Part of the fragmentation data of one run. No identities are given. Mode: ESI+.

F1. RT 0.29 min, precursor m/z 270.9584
62.9822|2  80.9481|73  82.9451|23  87.9771|1  90.9767|7  96.9219|14  98.9188|3  104.9925|56  105.9958|1  116.9925|11  134.0192|2  135.0032|100  136.0065|4  160.0346|1  165.0012|1  165.0136|9  177.0612|1  203.0530|9  204.0563|1  212.9755|2  212.9998|11  214.0066|18  225.0348|5  234.9816|17

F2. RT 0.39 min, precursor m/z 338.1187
62.9822|3  75.8783|3  78.8811|2  80.9481|16  82.9450|8  90.9767|7  91.8901|2  110.0347|3  118.1132|2  135.0032|25  159.0278|7  164.0295|4  164.9206|11  172.9815|2  176.0661|100  177.0694|6  203.0531|6  222.8791|6  226.0454|5  234.9272|3  234.9810|5  248.0871|12  323.8779|2  330.6592|3  338.1187|6

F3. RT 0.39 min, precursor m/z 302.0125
80.9481|28  82.8681|2  82.9453|3  90.8956|2  90.9768|2  110.0716|3  120.9952|2  135.0032|28  140.1187|4  176.0661|100  177.0695|5  184.9803|4  191.0405|4  245.0746|5

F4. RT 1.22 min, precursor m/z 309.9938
52.9230|4  75.9014|4  76.0685|5  121.0289|10  175.0346|33  192.0297|6  213.1133|6  235.1865|5  241.8284|6  246.7259|6  247.9334|15  264.9359|100  265.9393|12  273.2158|6

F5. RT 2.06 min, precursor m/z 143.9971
56.9653|2  72.0811|3  84.9598|100  85.9632|1  98.0602|1  100.1122|15  102.9704|14  103.9557|1  114.1154|9  116.9720|2  120.0238|3  120.9811|3  121.9664|4  122.0195|3  125.9866|3  143.9971|1

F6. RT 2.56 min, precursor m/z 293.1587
80.9480|17  90.9768|46  126.1278|13  155.8637|7  158.9642|18  190.1205|18  220.9025|6  233.1263|82  234.1296|10  250.7713|7  293.1583|100

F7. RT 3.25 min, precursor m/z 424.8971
60.0886|3  80.9479|5  90.9767|100  98.9204|5  115.9572|5  162.8370|4  193.8950|5  199.8689|5  207.9171|6  210.7812|5  220.9348|54  288.9219|26  325.7953|6

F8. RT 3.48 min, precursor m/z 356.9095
51.9894|3  80.9481|5  90.9767|100  122.8892|4  191.1831|4  214.0648|4  220.9346|59  234.8730|4  238.0554|4  263.8474|4  265.8209|3  288.9213|16  337.1538|3

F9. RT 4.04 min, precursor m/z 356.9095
59.0775|2  64.0332|2  79.0815|2  80.9481|6  90.9767|100  168.1168|2  209.8709|3  220.9346|61  233.0188|3  251.1855|3  277.1394|3  288.9223|25

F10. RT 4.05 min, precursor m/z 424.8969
80.9481|4  90.0552|3  90.9767|100  101.0599|14  108.9437|4  220.9347|64  241.2828|4  288.9224|28  298.6974|4  324.3291|4  337.0598|4  349.1999|4  353.0314|4  359.1643|4  373.0487|5

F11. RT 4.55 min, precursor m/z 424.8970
59.0496|4  80.9480|5  90.9767|100  91.8911|8  132.9860|3  134.0847|3  220.9346|47  253.0579|4  260.0094|4  286.7834|4  288.9221|29  324.7483|4  393.2843|4

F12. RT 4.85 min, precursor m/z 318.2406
64.9778|6  76.8794|5  80.9481|15  81.0321|5  87.8983|5  90.9768|12  91.8905|13  91.8931|10  97.0649|6  111.8443|5  115.9525|5  123.0807|6  137.0964|6  157.9296|7  273.1842|9  318.2404|100

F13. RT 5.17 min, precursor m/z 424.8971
80.9480|7  81.0080|4  89.0596|3  90.9767|100  91.8921|9  174.8720|3  195.1236|3  220.9347|59  255.3223|4  288.9220|36  290.6894|3  405.8680|4

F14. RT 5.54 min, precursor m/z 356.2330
57.0704|3  69.0703|1  80.9481|2  89.0599|2  90.9767|40  91.8905|1  91.8930|1  95.0855|1  121.0651|4  121.8798|1  165.0912|1  220.9347|23  227.1278|5  228.9197|1  279.1126|1  288.9221|9  298.0098|1  320.2562|100  321.2595|17  322.2620|1  356.2322|6

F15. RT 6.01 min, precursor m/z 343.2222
53.9751|5  80.9481|29  90.9769|21  105.0337|13  153.8454|5  163.0754|25  202.9665|5  276.9073|6  303.2409|12  343.2223|100

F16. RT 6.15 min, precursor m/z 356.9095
59.0844|4  71.9537|4  80.9481|6  90.9767|100  180.0218|4  215.7594|4  220.9346|56  288.9220|17  301.6808|5  323.1833|5  323.2022|5

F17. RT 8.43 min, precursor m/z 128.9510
77.0013|1  77.9990|16  86.0065|7  87.0042|100  87.0554|2  88.9527|6  96.0094|8  100.0245|1  110.0202|2  111.9685|3  112.9670|2  113.9639|51

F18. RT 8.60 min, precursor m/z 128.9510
57.0704|2  60.0449|2  71.0494|1  74.0241|2  77.0015|2  77.9990|11  82.0140|1  82.0654|2  84.0446|4  84.0810|4  86.0065|7  86.9559|4  86.9641|2  87.0042|100  87.0555|12  87.9559|1  88.0507|1  88.9527|21  96.0094|8  97.0078|2  100.0245|6  105.0035|4  106.9633|2  110.0203|2  111.9685|4  112.9668|2  113.9640|52  118.0353|3

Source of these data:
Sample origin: Homo sapiens
MS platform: Q Exactive
Material: serum
Title: U19 T1000 Serum Untargeted Metabolomics
Tags: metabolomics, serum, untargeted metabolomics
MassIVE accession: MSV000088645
